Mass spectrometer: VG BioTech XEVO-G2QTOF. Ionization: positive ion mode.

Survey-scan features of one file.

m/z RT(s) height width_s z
466.203 57 6.5e2 1 -
215.138 57 1.5e3 3 1
345.128 57 1.0e3 2 -
299.133 57 6.5e2 2 -
187.107 57 6.2e2 2 -
85.028 57 1.9e3 3 -
442.156 57 1.4e3 2 -
174.112 57 1.1e3 3 -
224.112 57 6.7e2 2 -
150.076 57 1.4e3 2 -
382.171 57 1.2e3 2 -
154.085 57 7.1e2 2 -
236.150 57 6.9e2 2 -
426.160 57 1.5e3 2 -
466.192 57 7.7e2 1 -
115.039 57 6.0e2 4 -
100.039 58 1.5e3 3 -
523.179 58 1.3e3 2 -
70.065 58 1.0e3 2 -
130.122 58 7.8e2 3 -
352.142 58 5.8e2 2 -
229.154 58 1.9e3 3 -
101.059 58 7.9e2 2 -
335.073 58 1.7e3 5 -
343.120 58 1.1e3 1 -
174.076 58 6.8e2 3 -
332.132 58 1.4e3 2 -
396.150 58 8.1e2 3 -
345.130 58 9.7e2 2 -
465.213 58 5.9e2 1 -
337.089 58 1.5e3 4 -
525.168 58 6.3e2 2 -
323.078 58 5.5e2 1 -
102.054 58 7.3e2 3 -
275.995 58 5.6e2 2 -
241.154 58 9.3e2 3 -
460.202 59 1.9e3 3 -
645.166 59 1.1e3 1 -
241.073 59 8.3e2 1 -
160.099 59 6.2e2 1 -
323.072 59 5.5e2 1 -
160.106 59 8.7e2 2 -
302.060 59 7.5e2 2 -
72.081 59 6.8e2 2 -
353.082 59 7.7e2 2 -
307.087 59 6.6e2 1 -
645.152 60 5.5e2 1 -
664.115 60 6.1e2 1 -
169.036 60 5.8e2 3 -
302.064 60 9.1e2 5 -
381.203 60 1.1e3 2 1
332.134 60 5.6e2 2 -
645.164 61 6.9e2 1 -
463.061 61 6.4e2 3 -
335.067 62 7.2e2 1 -
383.085 62 7.2e2 1 -
383.079 63 6.1e2 2 -
160.060 65 1.6e3 5 -
175.023 65 5.5e2 4 -
146.081 69 6.9e2 6 -
142.085 69 6.0e2 2 -
118.086 72 1.2e3 3 -
130.966 73 6.0e2 6 -
124.039 73 6.4e2 2 -
152.056 73 6.1e2 3 -
215.139 74 7.9e2 3 -
144.101 76 1.0e3 3 -
160.060 76 9.4e2 3 -
141.958 77 7.8e2 5 -
307.099 77 6.3e2 0 -
70.064 77 6.0e2 1 -
166.085 77 8.5e2 2 -
307.092 78 9.7e2 2 -
70.066 78 7.1e2 1 -
523.180 80 6.1e2 1 -
335.073 80 8.6e2 6 -
245.085 80 5.6e2 2 -
300.050 80 6.0e2 1 -
343.116 80 5.9e2 2 -
141.956 80 5.7e2 1 -
100.039 81 8.5e2 4 -
150.057 81 7.9e2 4 -
82.029 81 1.2e3 4 1
523.175 81 1.0e3 3 -
246.098 81 5.6e2 1 -
226.071 81 7.7e2 2 -
442.156 81 6.4e2 2 1
264.106 83 7.4e2 2 -
169.035 83 1.2e3 4 -
162.076 84 6.2e2 4 -
229.154 85 9.8e2 5 -
233.982 86 6.8e2 2 -
84.044 86 1.3e3 4 1
302.064 86 7.2e2 5 -
229.157 87 8.1e2 1 -
264.108 87 1.8e3 5 -
141.960 87 7.6e2 1 -
233.983 87 5.9e2 2 -
84.044 94 5.9e2 5 -
264.107 94 6.9e2 4 1
